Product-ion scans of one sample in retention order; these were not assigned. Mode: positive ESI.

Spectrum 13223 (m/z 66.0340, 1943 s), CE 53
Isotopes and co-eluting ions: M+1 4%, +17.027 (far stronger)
(54.3223, 4)
(58.5523, 4)
(66.0341, 100)

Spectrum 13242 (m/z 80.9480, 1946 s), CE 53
(53.9979, 42)
(54.0343, 100)

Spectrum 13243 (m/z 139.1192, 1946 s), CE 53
(66.0340, 35)
(69.9691, 26)
(92.0004, 48)
(92.1102, 55)
(98.0603, 74)
(121.0399, 100)

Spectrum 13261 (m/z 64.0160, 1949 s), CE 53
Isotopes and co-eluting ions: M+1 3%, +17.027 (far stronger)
(51.2341, 45)
(60.2776, 51)
(64.0186, 100)

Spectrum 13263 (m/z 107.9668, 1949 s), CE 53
(54.3002, 64)
(67.0421, 100)
(71.5017, 74)
(83.2275, 65)

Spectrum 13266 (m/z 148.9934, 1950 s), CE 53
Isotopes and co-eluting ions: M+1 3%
(54.2342, 67)
(66.5660, 79)
(92.0030, 100)
(112.1302, 84)
(120.1696, 76)
(138.3491, 91)
(142.5067, 91)

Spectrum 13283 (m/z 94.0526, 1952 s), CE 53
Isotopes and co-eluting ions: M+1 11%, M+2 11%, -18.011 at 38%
(51.2336, 53)
(52.0187, 100)
(52.4575, 54)
(59.6344, 62)
(65.6042, 59)
(87.1330, 62)

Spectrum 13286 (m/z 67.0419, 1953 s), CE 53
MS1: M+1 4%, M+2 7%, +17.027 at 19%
(59.5914, 100)
(62.7875, 89)

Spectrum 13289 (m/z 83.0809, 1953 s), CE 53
(50.8623, 88)
(52.0238, 89)
(62.1528, 90)
(79.2287, 100)

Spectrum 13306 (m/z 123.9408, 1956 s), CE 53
(77.0914, 100)
(79.0542, 66)
(81.0279, 61)

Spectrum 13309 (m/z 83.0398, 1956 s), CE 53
(57.7276, 97)
(58.5678, 92)
(59.7893, 98)
(60.2719, 94)
(80.7387, 100)

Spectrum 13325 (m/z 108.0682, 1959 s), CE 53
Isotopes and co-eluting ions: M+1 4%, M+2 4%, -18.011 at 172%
(91.9986, 76)
(92.0037, 100)

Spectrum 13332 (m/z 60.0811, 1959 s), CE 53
(50.8282, 1)
(56.7732, 1)
(58.3780, 1)
(60.0812, 100)

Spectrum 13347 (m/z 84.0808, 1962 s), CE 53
(56.0499, 83)
(84.0809, 100)

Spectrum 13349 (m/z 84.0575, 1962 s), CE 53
(56.0497, 100)
(81.0147, 44)

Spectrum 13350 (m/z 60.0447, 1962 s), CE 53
(53.3913, 6)
(60.0447, 100)

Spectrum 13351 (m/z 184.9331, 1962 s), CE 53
(53.9528, 81)
(69.1607, 84)
(73.2502, 76)
(78.3761, 92)
(89.9218, 90)
(94.5155, 95)
(99.6138, 81)
(121.7339, 86)
(135.1075, 82)
(155.4110, 100)

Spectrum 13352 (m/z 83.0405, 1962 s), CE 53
(63.0148, 100)

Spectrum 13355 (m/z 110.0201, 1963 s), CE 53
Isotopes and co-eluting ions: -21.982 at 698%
(61.7327, 86)
(62.1946, 81)
(62.4560, 86)
(92.0035, 100)

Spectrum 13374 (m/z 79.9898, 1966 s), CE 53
(50.7724, 90)
(54.2565, 94)
(67.0807, 100)

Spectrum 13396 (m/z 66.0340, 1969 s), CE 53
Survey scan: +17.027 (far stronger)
(50.3859, 4)
(61.7951, 4)
(66.0341, 100)

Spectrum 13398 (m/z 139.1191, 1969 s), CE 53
(92.1107, 58)
(93.0448, 32)
(98.0603, 100)
(115.8825, 36)
(121.0403, 53)
(134.0674, 33)

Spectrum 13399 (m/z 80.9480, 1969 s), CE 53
(53.9979, 45)
(54.0343, 100)
(69.0234, 2)

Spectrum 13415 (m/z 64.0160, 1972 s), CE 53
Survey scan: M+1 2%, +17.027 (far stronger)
(64.0184, 100)

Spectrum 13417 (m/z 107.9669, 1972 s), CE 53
(55.0471, 84)
(92.0034, 100)

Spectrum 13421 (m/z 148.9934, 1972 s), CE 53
(50.7663, 72)
(52.9005, 69)
(52.9029, 68)
(54.2897, 65)
(74.3296, 72)
(92.0009, 100)

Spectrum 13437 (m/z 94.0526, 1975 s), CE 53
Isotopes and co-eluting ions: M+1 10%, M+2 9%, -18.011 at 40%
(52.0184, 100)
(58.3837, 82)
(61.6544, 81)
(64.3606, 76)
(76.2446, 79)
(89.8114, 92)

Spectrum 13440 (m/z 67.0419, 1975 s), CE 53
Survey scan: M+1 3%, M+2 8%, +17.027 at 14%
(54.0509, 68)
(58.6702, 61)
(67.0417, 100)

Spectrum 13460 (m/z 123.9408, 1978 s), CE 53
(77.0917, 100)
(77.9717, 47)
(92.0015, 78)

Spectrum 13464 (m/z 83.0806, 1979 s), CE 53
(53.2256, 100)

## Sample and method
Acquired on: Thermo Q Exactive Orbitrap
Run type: pooled QC
Sample: treatment group: Quality Control; material: Duodenum; chromatography: HILIC; Merck SeQuant ZIC-HILIC (150 x 2.1 mm, 5 µm); sample source: Quality Control
Project: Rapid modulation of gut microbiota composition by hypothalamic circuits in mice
